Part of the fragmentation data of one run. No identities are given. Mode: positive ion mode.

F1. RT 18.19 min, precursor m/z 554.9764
115.0488 = 77
120.0820 = 132
121.0891 = 84
129.1004 = 86
132.1044 = 117
159.0742 = 100
167.0428 = 81
171.1105 = 79
184.0704 = 207
185.0539 = 96
196.0259 = 88
201.1248 = 244
202.0835 = 456
212.0663 = 94
229.1553 = 90
230.0769 = 999
231.0775 = 90
242.1489 = 94
256.1280 = 81
281.1107 = 178
298.1374 = 90
315.1706 = 90
343.1611 = 224
344.1625 = 161
355.2395 = 98
446.2757 = 98
517.3014 = 90
518.3094 = 125

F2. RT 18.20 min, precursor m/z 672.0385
166.0837 = 42
212.1384 = 96
213.1563 = 34
215.1373 = 38
252.1360 = 32
263.1388 = 999
264.1407 = 235
265.1456 = 51
279.1668 = 31
295.1775 = 84
323.1696 = 450
324.1734 = 93
394.2042 = 45
434.7234 = 44
497.2517 = 49
504.2079 = 31
533.3087 = 52
579.3021 = 45
585.3052 = 41

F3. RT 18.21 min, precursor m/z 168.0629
91.0531 = 37
96.0488 = 42
103.0539 = 42
105.9561 = 42
106.0687 = 42
115.0543 = 999
116.0619 = 688
117.0603 = 175
118.0634 = 112
119.0674 = 42
125.0137 = 94
125.0746 = 44
126.0146 = 57
127.0124 = 37
128.9620 = 42
132.0799 = 145
133.0671 = 61
133.0917 = 88
138.0095 = 134
138.0295 = 42
138.9560 = 44
140.0079 = 48
143.0614 = 118
149.0164 = 35
151.0297 = 42
152.0282 = 70
153.0341 = 42
155.0341 = 42

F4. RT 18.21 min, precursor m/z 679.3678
118.0838 = 74
120.0819 = 72
133.1107 = 43
136.0777 = 90
216.1352 = 63
229.1530 = 61
262.0239 = 47
263.1376 = 999
264.1422 = 209
272.1510 = 43
276.1353 = 60
290.1576 = 43
295.1711 = 60
303.1753 = 47
318.6655 = 43
323.1695 = 170
363.2220 = 65
366.2405 = 47
367.2038 = 43
428.2276 = 49
434.7255 = 54
543.1738 = 45
570.2912 = 63
570.8175 = 49
587.2936 = 43
592.2473 = 45
619.3250 = 56
676.4127 = 49

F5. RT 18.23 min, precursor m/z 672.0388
120.0838 = 40
166.0842 = 45
212.1408 = 70
215.1350 = 44
263.1392 = 999
264.1413 = 151
267.1301 = 46
290.1521 = 36
295.1750 = 100
305.1609 = 41
323.1699 = 434
324.1744 = 86
366.2096 = 31
391.1938 = 34
434.7288 = 37
448.7180 = 48
533.3105 = 51
579.3026 = 37
585.3033 = 48

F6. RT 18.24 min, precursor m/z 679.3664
118.0918 = 68
120.0798 = 120
155.0807 = 59
195.1168 = 90
203.1373 = 88
212.1366 = 127
215.1391 = 59
217.1359 = 66
229.1540 = 100
237.1313 = 59
263.1393 = 999
264.1431 = 318
295.1708 = 61
300.1591 = 61
323.1729 = 325
364.1852 = 64
394.2052 = 78
396.1625 = 64
398.2469 = 59
432.1718 = 68
434.7256 = 139
446.2291 = 59
448.7217 = 95
471.2565 = 61
484.2625 = 64
516.2053 = 71
585.3007 = 85
676.4161 = 61

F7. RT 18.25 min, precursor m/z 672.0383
120.0801 = 53
136.0768 = 36
212.1376 = 72
215.1388 = 35
252.1338 = 41
263.1390 = 999
264.1425 = 170
295.1789 = 38
323.1715 = 397
324.1795 = 75
394.2194 = 56
434.7300 = 34
448.7118 = 40
474.2452 = 41
533.3066 = 36
579.3032 = 62
585.3082 = 51

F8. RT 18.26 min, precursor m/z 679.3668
120.0774 = 62
166.0870 = 74
190.0185 = 48
212.1420 = 55
217.1218 = 39
228.1317 = 41
229.1222 = 39
233.1348 = 44
252.1362 = 62
253.1158 = 42
253.1379 = 41
263.1383 = 999
264.1423 = 107
265.1471 = 42
270.1050 = 48
276.1388 = 44
277.1179 = 42
282.1779 = 44
290.1805 = 39
318.6619 = 70
323.1689 = 100
367.1957 = 42
448.7332 = 51
510.3202 = 41
514.2613 = 49
543.2711 = 41
544.2944 = 51
626.3501 = 41

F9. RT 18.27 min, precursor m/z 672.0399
116.0696 = 55
120.0815 = 120
166.0836 = 50
212.1376 = 205
215.1389 = 78
252.1335 = 71
254.1478 = 58
263.1387 = 999
264.1422 = 251
265.1486 = 51
279.1702 = 58
295.1776 = 69
305.1599 = 90
323.1702 = 396
324.1742 = 124
394.2097 = 49
431.2091 = 74
434.7316 = 127
436.2410 = 53
447.2203 = 57
448.7197 = 62
505.2189 = 47
511.2454 = 51
533.3027 = 53
579.2987 = 63
580.2994 = 59
585.2995 = 50
586.2950 = 51

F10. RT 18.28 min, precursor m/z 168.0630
91.0022 = 89
95.8540 = 86
98.9619 = 63
108.0454 = 63
114.9002 = 66
114.9556 = 86
115.0540 = 632
115.0771 = 76
116.0620 = 999
117.0580 = 132
118.0637 = 63
119.0684 = 63
125.0182 = 53
127.0157 = 69
130.0591 = 53
132.0809 = 103
133.0647 = 66
133.0847 = 76
140.0043 = 53
149.0174 = 83
151.0242 = 86
153.0332 = 136
156.0214 = 69

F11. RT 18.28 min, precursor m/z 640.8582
120.0827 = 162
187.1074 = 501
189.1213 = 94
212.1378 = 102
215.1328 = 73
229.1145 = 73
247.1453 = 73
263.1374 = 999
264.1396 = 214
295.1766 = 81
299.1714 = 81
302.1661 = 83
306.1664 = 78
311.1640 = 70
320.1611 = 86
323.1788 = 97
340.1587 = 83
371.2241 = 86
372.1690 = 70
391.2233 = 70
394.2137 = 83
452.2502 = 110
453.2515 = 185
454.2607 = 102
456.2290 = 89
460.2610 = 86
481.2304 = 76
585.2952 = 110

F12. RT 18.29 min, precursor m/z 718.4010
120.0800 = 166
157.0968 = 62
185.0876 = 80
187.1027 = 60
200.1362 = 60
229.1215 = 121
229.1506 = 111
231.0983 = 59
233.1497 = 68
245.1802 = 107
263.1380 = 999
264.1419 = 189
265.1805 = 62
286.1338 = 78
315.1687 = 53
323.1717 = 125
326.1562 = 72
328.1906 = 57
343.1602 = 230
344.1650 = 76
375.1782 = 55
410.2443 = 64
428.2501 = 201
429.2507 = 90
456.2445 = 127
512.2517 = 64
585.3006 = 53
586.3010 = 57

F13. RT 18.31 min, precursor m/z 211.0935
128.0603 = 82
130.0410 = 74
136.0766 = 74
141.0637 = 86
149.9478 = 82
153.0605 = 82
153.0802 = 78
154.0797 = 51
162.9151 = 74
167.0687 = 66
167.8134 = 78
168.0678 = 535
169.0723 = 183
170.0459 = 86
179.1264 = 78
181.0762 = 121
182.0831 = 265
183.0623 = 82
183.0901 = 277
193.0682 = 66
194.0826 = 66
195.0515 = 74
196.0615 = 999
196.2374 = 105
197.0630 = 129

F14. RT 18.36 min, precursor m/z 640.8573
118.0910 = 83
120.0805 = 178
159.0944 = 60
173.1240 = 50
187.1073 = 60
201.1246 = 137
215.1389 = 77
219.1474 = 52
229.1546 = 191
239.1634 = 50
241.7703 = 58
245.0956 = 50
247.1456 = 91
263.1402 = 999
264.1431 = 162
282.1860 = 54
302.1532 = 79
316.1926 = 102
323.1706 = 81
324.1673 = 75
329.1776 = 56
339.1681 = 64
359.1747 = 50
397.2195 = 70
415.2260 = 56
421.2230 = 64
434.7750 = 52
585.3156 = 54

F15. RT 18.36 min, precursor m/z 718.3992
119.9737 = 47
155.0817 = 50
215.1348 = 50
228.1346 = 56
242.1321 = 68
263.0739 = 50
263.1392 = 999
264.1429 = 440
265.1400 = 88
271.0794 = 47
274.0960 = 54
279.1318 = 47
304.1417 = 61
334.1608 = 61
343.1609 = 86
354.1739 = 61
374.1714 = 52
391.1989 = 50
392.1816 = 104
428.2241 = 52
446.7328 = 54
456.2353 = 77
486.2635 = 52
492.2529 = 50
555.2452 = 79
555.3359 = 68
572.2858 = 50
585.2966 = 246

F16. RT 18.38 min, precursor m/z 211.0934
139.0755 = 58
140.0027 = 98
145.0610 = 63
152.0587 = 63
159.0658 = 58
161.9093 = 58
166.0616 = 55
168.0688 = 276
169.0712 = 127
172.0742 = 75
177.0782 = 63
181.0741 = 72
182.0831 = 167
183.0915 = 213
184.0913 = 55
184.1908 = 78
194.0837 = 58
196.0636 = 999
197.0688 = 202
198.0714 = 60

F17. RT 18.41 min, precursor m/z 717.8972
136.0782 = 52
203.0648 = 50
227.0974 = 54
229.1508 = 67
243.1294 = 74
263.1389 = 999
264.1434 = 234
265.1391 = 82
285.1496 = 50
290.1394 = 61
318.1431 = 89
360.1632 = 48
376.2055 = 63
385.3473 = 48
389.2285 = 50
392.1854 = 182
413.2354 = 78
416.2437 = 52
419.1977 = 50
448.7313 = 50
462.2366 = 48
472.2554 = 52
493.2153 = 54
526.2186 = 54
554.2087 = 52
585.2988 = 119
586.3069 = 106
587.3130 = 63

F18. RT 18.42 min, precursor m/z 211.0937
91.0478 = 38
98.0603 = 38
106.0667 = 38
115.0503 = 32
137.0968 = 46
140.0497 = 54
140.9670 = 46
142.0602 = 58
154.0722 = 38
163.0548 = 42
167.0606 = 48
167.1497 = 40
168.0679 = 415
169.0742 = 34
170.0831 = 56
181.0775 = 75
182.0834 = 75
183.0648 = 44
183.0914 = 141
195.0553 = 105
196.0622 = 999
197.0663 = 238
197.2415 = 54
198.0695 = 34

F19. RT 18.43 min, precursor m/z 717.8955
118.0867 = 49
120.0827 = 132
136.0746 = 68
155.0842 = 49
182.0789 = 54
203.1071 = 95
227.1215 = 47
229.1527 = 74
263.1377 = 999
264.1410 = 182
265.1412 = 85
279.1072 = 47
286.1543 = 54
295.1735 = 76
296.6886 = 50
318.1393 = 89
374.0895 = 47
422.1827 = 47
458.6574 = 50
493.2285 = 56
554.2007 = 78
568.2715 = 54
571.3312 = 58
580.2181 = 49
584.3294 = 58
585.2986 = 157
586.2919 = 56
701.2754 = 52

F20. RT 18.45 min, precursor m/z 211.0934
113.0389 = 57
129.0749 = 57
140.0512 = 52
143.0711 = 50
146.9203 = 46
152.1299 = 52
154.0708 = 46
156.0463 = 43
157.0737 = 46
160.9142 = 43
164.9797 = 55
167.0583 = 50
168.0685 = 356
168.9564 = 50
169.0724 = 78
182.0834 = 130
183.0916 = 246
183.1481 = 64
184.0587 = 52
184.0970 = 43
185.0653 = 46
192.0629 = 46
193.0748 = 137
195.8228 = 48
196.0638 = 999
197.0658 = 80
198.0648 = 46
209.1198 = 50

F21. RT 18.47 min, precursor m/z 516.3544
113.0706 = 128
120.0821 = 191
132.1017 = 125
136.0763 = 185
143.1182 = 867
155.0817 = 106
167.0906 = 128
169.1321 = 132
171.1125 = 908
183.1131 = 88
187.1439 = 370
197.1277 = 144
215.1390 = 999
216.1434 = 122
227.1699 = 110
233.1508 = 799
234.1533 = 110
239.1688 = 113
243.1364 = 188
263.1332 = 132
272.1526 = 135
284.1974 = 147
284.2538 = 94
304.1487 = 91
328.2232 = 150
367.2360 = 144
384.1890 = 119
385.2413 = 113

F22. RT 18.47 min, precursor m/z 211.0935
108.0414 = 40
123.0731 = 33
133.1015 = 38
141.0543 = 40
143.0590 = 53
145.0395 = 38
152.0710 = 43
154.0769 = 38
158.9881 = 41
167.0576 = 31
168.0678 = 405
169.0666 = 100
173.9650 = 33
181.0796 = 33
182.0842 = 121
183.0917 = 260
184.1018 = 41
193.0773 = 41
195.0557 = 77
196.0630 = 999
197.0662 = 148
198.0701 = 31
209.0680 = 34

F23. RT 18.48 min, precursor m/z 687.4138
102.0513 = 107
120.0806 = 141
173.0959 = 214
185.1647 = 132
199.1782 = 154
201.0871 = 411
215.1386 = 132
227.1721 = 132
229.1576 = 110
230.0706 = 148
230.1360 = 113
243.1339 = 465
258.1443 = 107
263.1394 = 116
279.1353 = 110
286.1727 = 166
314.1707 = 999
315.1695 = 170
316.1808 = 138
330.1258 = 110
343.1588 = 232
374.2251 = 141
375.2355 = 116
399.2641 = 207
422.2275 = 110
427.2530 = 292
443.2237 = 170
556.2909 = 116

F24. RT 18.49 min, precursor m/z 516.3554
120.0814 = 107
132.1019 = 141
136.0756 = 115
142.1217 = 73
143.1175 = 754
144.1186 = 105
152.1040 = 84
168.0575 = 94
169.1323 = 97
171.1126 = 915
172.1140 = 99
187.1440 = 418
188.1488 = 155
197.1306 = 84
215.1382 = 804
227.1403 = 82
233.1496 = 999
234.1497 = 164
239.1763 = 107
243.1333 = 124
284.1960 = 269
285.2037 = 71
328.2212 = 233
339.2377 = 78
346.2288 = 101
352.2571 = 73
367.2294 = 124
385.2448 = 78

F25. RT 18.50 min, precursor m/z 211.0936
98.0641 = 45
109.0563 = 43
115.0505 = 36
116.9337 = 45
152.0710 = 54
166.0648 = 34
167.0608 = 103
168.0680 = 544
169.0736 = 43
170.0642 = 47
175.0654 = 52
181.0779 = 130
182.0850 = 67
183.0903 = 166
184.0949 = 108
192.0629 = 50
193.0779 = 45
194.0795 = 50
195.0612 = 63
196.0635 = 999
196.1066 = 45
197.0637 = 137
209.0676 = 56

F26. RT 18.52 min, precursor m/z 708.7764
120.0650 = 999
121.0672 = 166
129.0681 = 108
129.1033 = 808
186.1222 = 402
219.1324 = 659
229.1143 = 311
229.1499 = 120
285.1963 = 162
299.2122 = 178
315.7078 = 120
342.2031 = 153
347.2312 = 199
389.1517 = 182
404.2490 = 493
405.2542 = 253
429.7709 = 170
455.2829 = 216
457.2063 = 120
517.3358 = 182
526.3368 = 191
583.3807 = 116
589.2570 = 145
631.4009 = 174
633.8483 = 162
639.4142 = 129
688.4478 = 133
706.3573 = 137

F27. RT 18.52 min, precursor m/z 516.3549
120.0811 = 334
121.0825 = 113
132.0829 = 101
132.1025 = 107
136.0784 = 104
142.1199 = 187
143.1181 = 999
155.0815 = 120
156.0860 = 113
159.0916 = 95
169.1390 = 98
171.1129 = 947
173.1287 = 141
186.0717 = 132
187.1439 = 622
188.1503 = 144
197.1302 = 169
211.1801 = 98
215.1391 = 962
227.1383 = 107
230.0786 = 120
233.1475 = 996
239.1813 = 169
242.1275 = 162
243.1343 = 153
284.1960 = 254
328.2208 = 539
367.2349 = 129

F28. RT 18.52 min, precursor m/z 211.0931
67.0709 = 57
91.0534 = 52
109.0667 = 65
115.0430 = 62
119.0001 = 52
123.0307 = 52
130.0592 = 52
132.0484 = 54
138.1276 = 57
140.0441 = 57
141.0567 = 70
142.0544 = 67
156.0760 = 54
166.1513 = 49
167.0623 = 49
168.0683 = 457
169.0754 = 49
170.0797 = 52
181.0739 = 49
182.0824 = 88
182.1056 = 59
183.0913 = 335
184.0968 = 57
192.0601 = 65
193.0736 = 44
196.0633 = 999
197.0664 = 214
209.0708 = 39

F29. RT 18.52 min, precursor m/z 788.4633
129.1042 = 125
215.1377 = 119
229.1548 = 360
243.1352 = 198
261.1475 = 158
287.1572 = 122
302.1342 = 838
303.1339 = 168
328.2274 = 100
342.1655 = 100
344.2021 = 119
356.2145 = 134
371.2061 = 174
374.2302 = 180
387.2303 = 131
388.0979 = 100
397.2101 = 100
413.1717 = 110
415.2177 = 999
416.2184 = 353
475.1336 = 104
510.2914 = 213
528.3018 = 771
529.3039 = 174
544.2557 = 158
616.3510 = 134
639.3445 = 113
657.3433 = 262

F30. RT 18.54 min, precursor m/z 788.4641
120.0782 = 137
173.0934 = 198
215.1600 = 137
227.1765 = 107
229.1559 = 338
243.1301 = 292
261.1478 = 177
302.1337 = 430
303.1426 = 119
312.1599 = 116
314.1688 = 100
328.2225 = 107
356.2133 = 174
373.1862 = 113
374.2309 = 180
375.2390 = 198
387.2227 = 225
415.2165 = 999
416.2213 = 201
501.3156 = 122
511.2969 = 143
528.3024 = 509
529.3109 = 146
544.2665 = 104
545.2620 = 107
587.3078 = 104
639.3234 = 110
657.3438 = 177

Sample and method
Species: Homo sapiens
Instrument: maXis
Study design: Sputum samples from people with cystic fibrosis are compared with samples from non-CF (healthy) individuals by LC-MS/MS on a maXis instrument. The design supports a comparison of disease groups.
Method: maXis instrument, HPLC
Clinical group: cystic fibrosis
Material: sputum
Title: CF sputum HPLC CF v non-CF maxis
Accession: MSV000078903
